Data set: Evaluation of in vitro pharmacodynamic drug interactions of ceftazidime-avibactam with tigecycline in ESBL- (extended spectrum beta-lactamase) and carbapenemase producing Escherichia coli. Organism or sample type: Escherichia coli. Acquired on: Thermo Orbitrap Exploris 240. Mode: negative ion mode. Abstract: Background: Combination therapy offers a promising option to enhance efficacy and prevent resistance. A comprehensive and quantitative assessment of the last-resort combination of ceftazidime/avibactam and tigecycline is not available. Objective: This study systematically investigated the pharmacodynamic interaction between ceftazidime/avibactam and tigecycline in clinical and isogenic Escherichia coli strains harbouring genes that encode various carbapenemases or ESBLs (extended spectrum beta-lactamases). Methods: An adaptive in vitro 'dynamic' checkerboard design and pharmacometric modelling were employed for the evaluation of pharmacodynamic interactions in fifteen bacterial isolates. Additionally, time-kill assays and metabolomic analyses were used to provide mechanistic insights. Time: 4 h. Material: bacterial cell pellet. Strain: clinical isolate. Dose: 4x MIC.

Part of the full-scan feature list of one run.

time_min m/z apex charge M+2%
8.10 532.925 2.7e5 - -
8.10 524.854 2.4e5 1 74
8.10 744.853 2.0e5 1 61
8.10 240.952 1.8e5 - -
8.10 412.958 1.5e5 - -
8.10 230.923 9.8e4 - -
8.11 254.968 2.1e6 1 14
8.11 548.899 1.5e6 1 35
8.11 336.971 6.8e5 1 17
8.11 434.948 6.1e5 1 19
8.11 338.930 6.0e5 1 25
8.11 646.876 5.9e5 1 41
8.11 436.907 5.9e5 1 33
8.11 534.883 2.9e5 1 40
8.11 238.994 2.9e5 - -
8.11 396.980 2.2e5 1 29
8.11 494.957 2.1e5 1 26
8.11 632.860 1.5e5 - -
8.11 454.918 9.8e4 - -
8.11 356.942 8.4e4 - -
8.11 722.806 7.4e4 - -
8.11 842.829 6.9e4 - -
8.12 630.902 1.5e5 1 40
8.12 420.933 1.2e5 - -
8.12 510.934 9.2e4 - -
8.12 118.931 8.9e4 - -
8.13 61.018 2.0e6 - -
8.13 144.974 2.5e5 - -
8.13 314.980 1.3e5 - -
8.13 322.955 7.7e4 - -
8.15 61.018 2.0e6 - -
8.17 85.030 9.2e4 - -
8.18 221.031 5.0e5 1 -
8.18 235.974 2.8e5 - -
8.18 73.030 2.7e5 - -
8.18 179.038 1.6e5 - -
8.18 212.115 1.2e5 - -
8.19 127.001 3.7e5 - -
8.20 61.018 1.9e6 - -
8.20 89.024 8.0e5 - -
8.21 187.010 7.7e4 - -
8.23 141.019 1.1e5 - -
8.24 61.018 1.9e6 - -
8.24 217.003 1.3e6 - -
8.24 231.036 7.3e4 - -
8.25 83.025 6.3e5 1 -
8.25 143.992 1.2e5 - -
8.26 196.995 8.7e4 - -
8.27 202.026 1.8e5 - -
8.29 162.940 4.4e5 - -
8.29 94.965 6.9e4 - -
8.31 61.018 1.9e6 - -
8.33 73.030 2.9e5 - -
8.35 136.863 1.1e5 - -
8.36 61.018 1.9e6 - -
8.36 134.865 2.3e5 - -
8.37 180.924 1.1e5 - -
8.37 105.990 7.5e4 - -
8.38 89.024 7.7e5 - -
8.42 132.868 4.4e5 - -
8.43 201.026 1.6e6 - -
8.43 217.003 1.3e6 - -
8.43 61.988 1.2e5 - -
8.43 136.863 1.1e5 - -
8.43 215.033 8.9e4 1 -
8.44 61.018 1.9e6 - -
8.44 203.023 2.2e5 - -
8.44 250.982 9.7e4 - -
8.46 61.018 1.9e6 - -
8.48 75.009 1.6e5 - -
8.48 141.019 7.5e4 - -
8.49 61.018 1.9e6 - -
8.49 73.030 2.9e5 - -
8.49 179.038 9.7e4 - -
8.49 86.000 9.5e4 - -
8.50 146.966 1.6e6 - -
8.50 123.902 1.7e5 - -
8.51 155.002 2.3e5 - -
8.51 136.863 9.9e4 - -
8.55 61.018 1.9e6 - -
8.56 73.030 2.9e5 - -
8.56 141.019 7.6e4 - -
8.59 136.863 9.9e4 - -
8.61 176.826 1.0e5 - -
8.62 61.018 2.0e6 - -
8.62 201.026 1.5e6 - -
8.64 61.018 1.9e6 - -
8.64 172.832 1.9e5 - -
8.64 119.947 1.7e5 - -
8.64 208.935 1.3e5 - -
8.64 136.863 1.0e5 - -
8.64 179.038 9.8e4 - -
8.65 89.024 6.1e5 - -
8.65 174.829 2.9e5 - -
8.66 176.826 1.0e5 - -
8.69 134.895 3.3e5 - -
8.69 75.009 1.5e5 - -
8.69 176.826 1.2e5 - -
8.71 73.030 3.0e5 - -
8.71 174.827 1.5e5 - -
8.71 195.855 9.0e4 - -
8.72 170.833 1.7e6 1 48
8.72 168.836 1.2e6 - -
8.72 89.024 6.2e5 - -
8.72 134.866 1.2e5 - -
8.73 174.829 3.5e5 - -
8.73 155.002 2.7e5 1 -
8.74 134.895 4.3e5 - -
8.74 136.892 1.3e5 - -
8.74 197.852 1.1e5 - -
8.75 194.906 9.4e4 - -
8.76 158.939 1.9e5 - -
8.76 116.929 1.0e5 - -
8.77 119.947 2.4e5 - -
8.77 236.953 9.3e4 - -
8.77 121.944 8.3e4 - -
8.79 140.993 1.0e5 - -
8.80 221.031 1.7e6 - -
8.80 159.078 8.2e5 1 -
8.80 89.024 6.3e5 - -
8.80 244.055 2.2e5 - -
8.80 85.030 1.7e5 - -
8.80 352.214 1.6e5 - -
8.81 265.075 1.4e6 1 -
8.81 179.038 3.6e5 - -
8.81 299.006 2.4e5 - -
8.82 143.992 1.1e6 - -
8.82 61.226 6.3e5 - -
8.82 241.081 3.8e5 - -
8.82 472.004 2.3e5 - -
8.82 574.993 1.7e5 - -
8.83 567.006 5.1e5 - -
8.83 141.038 4.2e5 - -
8.83 649.009 4.2e5 - -
8.83 390.001 3.2e5 - -
8.83 196.994 3.2e5 - -
8.84 118.970 7.1e5 - -
8.84 365.032 4.4e5 - -
8.84 790.033 4.2e5 - -
8.84 867.020 1.8e5 - -
8.84 427.019 1.6e5 - -
8.85 116.973 2.1e6 - -
8.85 362.982 1.3e6 - -
8.85 374.015 1.2e6 1 -
8.85 444.985 1.2e6 - -
8.85 141.011 1.1e6 - -
8.85 280.979 7.2e5 - -
8.85 358.995 5.8e5 - -
8.85 282.976 4.2e5 - -
8.85 76.256 3.5e5 - -
8.85 768.020 3.3e5 - -
8.85 463.012 3.0e5 - -
8.85 528.985 2.6e5 - -
8.86 797.543 1.0e6 - -
8.86 783.025 1.0e6 1 -
8.86 526.988 8.3e5 - -
8.86 79.450 6.0e5 - -
8.86 447.035 5.4e5 - -
8.86 690.993 5.2e5 - -
8.86 96.757 4.3e5 - -
8.86 446.982 4.2e5 - -
8.86 440.998 4.2e5 - -
8.86 155.033 2.7e5 - -
8.86 276.992 2.6e5 - -
8.86 772.997 2.3e5 - -
8.87 141.040 2.0e6 - -
8.87 872.036 5.7e5 2 -
8.87 364.979 4.7e5 - -
8.87 523.001 3.5e5 - -
8.87 82.003 2.9e5 - -
8.87 137.759 2.5e5 - -
8.87 605.004 1.9e5 - -
8.88 70.338 1.4e6 - -
8.88 831.035 7.9e5 - -
8.88 472.037 4.8e5 - -
8.88 76.256 4.1e5 - -
8.88 731.012 2.4e5 - -
8.89 283.029 5.5e5 - -
8.89 608.991 4.7e5 - -
8.89 198.976 3.2e5 - -
8.89 117.258 3.0e5 - -
8.89 809.021 2.3e5 - -
8.89 117.257 2.0e5 - -
8.90 879.545 1.1e6 2 -
8.90 551.212 2.7e5 - -
8.90 550.858 2.5e5 - -
8.90 727.019 2.4e5 - -
8.90 529.038 1.9e5 - -
8.91 305.011 1.2e6 - -
8.91 469.008 1.1e6 - -
8.91 756.039 1.0e6 2 -
8.91 305.098 6.5e5 - -
8.91 387.134 6.2e5 - -
8.91 223.013 5.0e5 - -
8.91 839.546 4.0e5 - -
8.91 633.001 3.7e5 - -
8.91 469.172 3.5e5 - -
8.91 469.058 2.9e5 - -
8.91 144.025 2.0e5 - -
8.92 387.014 1.2e6 - -
8.92 305.014 1.2e6 - -
8.92 223.065 2.9e5 - -
8.93 387.011 1.6e6 - -
8.93 702.026 4.9e5 - -
8.93 222.975 2.6e5 - -
8.94 304.951 6.2e5 - -
8.94 468.891 3.8e5 - -
8.94 850.023 2.9e5 - -
8.95 831.537 4.2e5 - -
8.96 305.035 1.0e6 - -
8.96 223.027 3.8e5 - -
8.96 172.958 3.6e5 - -
8.96 509.022 2.4e5 - -
8.96 772.996 1.6e5 - -
8.97 338.057 1.0e6 - -
8.97 416.053 5.3e5 - -
8.97 865.028 5.2e5 - -
8.97 143.024 2.4e5 - -
8.98 170.044 8.0e5 - -
8.98 334.050 3.9e5 - -
8.98 748.071 3.7e5 - -
8.98 498.056 3.6e5 - -
8.98 158.939 2.9e5 - -
8.99 420.060 1.4e6 - -
8.99 88.040 5.3e5 - -
8.99 749.032 2.9e5 - -
8.99 580.059 2.5e5 - -
8.99 410.988 1.5e5 - -
8.99 611.041 1.1e5 - -
9.00 92.048 1.7e6 - -
9.00 502.063 9.4e5 - -
9.00 584.066 7.2e5 - -
9.00 666.069 5.7e5 - -
9.00 256.054 5.3e5 - -
9.01 179.038 4.9e5 - -
9.01 386.926 3.6e5 - -
9.01 427.019 2.8e5 - -
9.01 252.047 1.9e5 - -
9.01 282.976 1.6e5 - -
9.01 468.895 1.6e5 - -
9.01 269.212 1.6e5 - -
9.01 627.018 1.3e5 - -
9.02 472.004 2.3e5 - -
9.02 650.012 1.1e5 - -
9.03 731.012 2.3e5 - -
9.03 523.001 1.7e5 - -
9.03 821.002 1.5e5 - -
9.03 155.033 1.5e5 - -
9.03 127.997 1.2e5 - -
9.04 305.098 3.0e5 - -
9.04 143.024 1.5e5 - -
9.05 61.988 1.4e6 - -
9.05 140.995 1.1e6 - -
9.05 141.041 1.1e6 - -
9.05 485.003 6.2e5 - -
9.05 403.001 6.2e5 - -
9.05 196.994 4.3e5 - -
9.05 487.090 2.9e5 - -
9.05 387.134 1.7e5 - -
9.05 112.986 1.6e5 - -
9.05 554.007 1.5e5 - -
9.05 307.998 1.4e5 - -
9.06 390.001 3.3e5 - -
9.06 405.087 3.3e5 - -
9.06 656.996 2.2e5 - -
9.06 569.093 1.8e5 - -
9.06 263.013 1.3e5 - -
9.06 225.995 9.7e4 - -
9.06 651.096 8.4e4 - -
9.08 159.078 1.2e6 - -
9.08 241.081 1.2e6 1 -
9.08 323.084 3.0e5 - -
9.08 267.233 1.4e5 - -
9.08 111.020 1.1e5 - -
9.08 114.056 8.7e4 - -
9.09 83.025 8.9e5 - -
9.09 65.015 4.2e5 - -
9.09 244.055 2.0e5 - -
9.09 492.991 1.9e5 - -
9.10 61.988 1.4e6 - -
9.10 345.016 2.5e5 - -
9.10 119.073 1.2e5 - -
9.10 297.244 8.7e4 - -
9.10 404.999 8.5e4 - -
9.11 304.131 2.0e5 - -
9.11 448.037 9.0e4 - -
9.11 552.991 7.7e4 - -
9.12 320.997 4.0e5 - -
9.12 778.088 1.6e5 - -
9.12 533.083 1.2e5 - -
9.13 207.042 1.9e6 - -
9.13 286.071 1.1e6 - -
9.13 696.085 3.2e5 - -
9.13 203.029 2.4e5 - -
9.13 282.057 1.3e5 - -
9.13 518.064 1.2e5 - -
9.13 528.066 1.1e5 - -
9.13 431.125 1.1e5 - -
9.13 180.023 1.1e5 - -
9.13 367.071 9.9e4 - -
9.13 600.067 9.6e4 - -
9.13 433.020 7.9e4 - -
9.14 368.074 1.4e6 1 -
9.14 450.077 1.2e6 1 -
9.14 140.994 7.5e5 - -
9.14 203.064 3.5e5 - -
9.14 190.052 2.8e5 - -
9.14 364.061 1.7e5 - -
9.14 436.062 1.7e5 - -
9.14 354.059 1.5e5 - -
9.14 446.064 1.5e5 - -
9.14 285.067 9.8e4 - -
9.14 554.040 6.9e4 - -
9.15 267.118 1.3e6 - -
9.15 532.080 8.2e5 - -
9.15 614.083 4.4e5 1 -
9.15 263.105 3.5e5 - -
9.15 266.115 1.7e5 - -
9.15 170.092 1.6e5 - -
9.15 282.252 7.0e4 - -
9.15 218.007 6.9e4 - -
9.16 76.032 2.8e5 - -
9.16 206.039 1.1e5 - -
9.16 272.055 8.1e4 - -
9.17 200.054 5.9e5 - -
9.17 140.994 5.5e5 - -
9.17 118.051 4.2e5 - -
9.17 531.077 8.5e4 - -
9.17 130.088 7.9e4 - -
9.18 349.121 8.8e4 - -
9.18 449.074 8.7e4 - -
9.18 285.026 8.0e4 - -
9.20 61.988 1.6e6 - -
9.20 141.041 4.5e5 - -
9.21 328.126 8.8e4 - -
9.21 115.040 7.5e4 - -
9.22 121.061 2.8e5 - -
9.22 85.030 2.4e5 - -
9.23 375.180 1.1e5 1 -
9.23 266.075 1.1e5 - -
9.23 221.155 1.1e5 - -
9.23 234.976 9.8e4 - -
9.23 253.145 9.8e4 - -
9.24 119.017 6.8e5 - -
9.24 352.214 2.1e5 - -
9.24 258.182 1.7e5 - -
9.24 388.985 9.0e4 - -
9.25 380.124 7.3e4 - -
9.26 307.068 2.9e5 - -
9.26 367.089 2.2e5 - -
9.26 688.492 1.1e5 1 -
9.27 61.988 1.9e6 - -
9.27 140.994 4.1e5 - -
9.27 85.030 3.8e5 1 -
9.27 222.031 2.4e5 1 -
9.27 448.150 1.2e5 - -
9.28 141.041 2.3e5 - -
9.29 267.072 9.9e4 - -
9.29 167.033 8.7e4 - -
9.31 303.034 1.8e5 - -
9.31 493.085 8.3e4 1 -
9.32 141.040 3.3e5 - -
9.32 323.045 3.2e5 1 -
9.32 235.122 8.9e4 - -
9.33 146.966 7.1e5 - -
9.34 179.038 4.4e5 - -
9.34 425.059 9.4e4 - -
9.38 140.996 1.1e5 - -
9.38 158.989 8.3e4 - -
9.39 60.019 9.9e4 - -
9.40 61.018 2.0e6 - -
9.42 129.976 1.9e5 - -
9.46 83.025 5.3e5 - -
9.49 61.018 2.1e6 - -
9.49 140.994 2.0e5 - -
9.49 202.026 1.3e5 - -
9.49 141.039 1.3e5 - -
9.50 141.019 7.5e5 - -
9.50 141.021 2.4e5 - -
9.50 146.969 7.0e4 - -
9.51 61.018 2.1e6 - -
9.51 73.030 3.9e5 - -
9.51 251.059 7.9e4 - -
9.51 106.041 7.5e4 - -
9.56 61.018 2.0e6 - -
9.61 61.018 1.9e6 - -
9.63 156.991 7.3e5 - -
9.63 217.003 7.0e5 - -
9.64 141.013 1.8e5 - -
9.67 201.026 9.1e5 - -
9.67 132.868 2.8e5 - -
9.68 61.018 2.1e6 - -
9.68 86.000 7.2e4 - -
9.69 203.023 1.3e5 - -
9.70 61.018 1.9e6 - -
9.72 121.944 7.9e4 - -
9.74 134.866 9.6e4 - -
9.76 83.025 5.5e5 - -
9.76 180.924 1.1e5 - -
9.77 77.029 1.6e6 - -
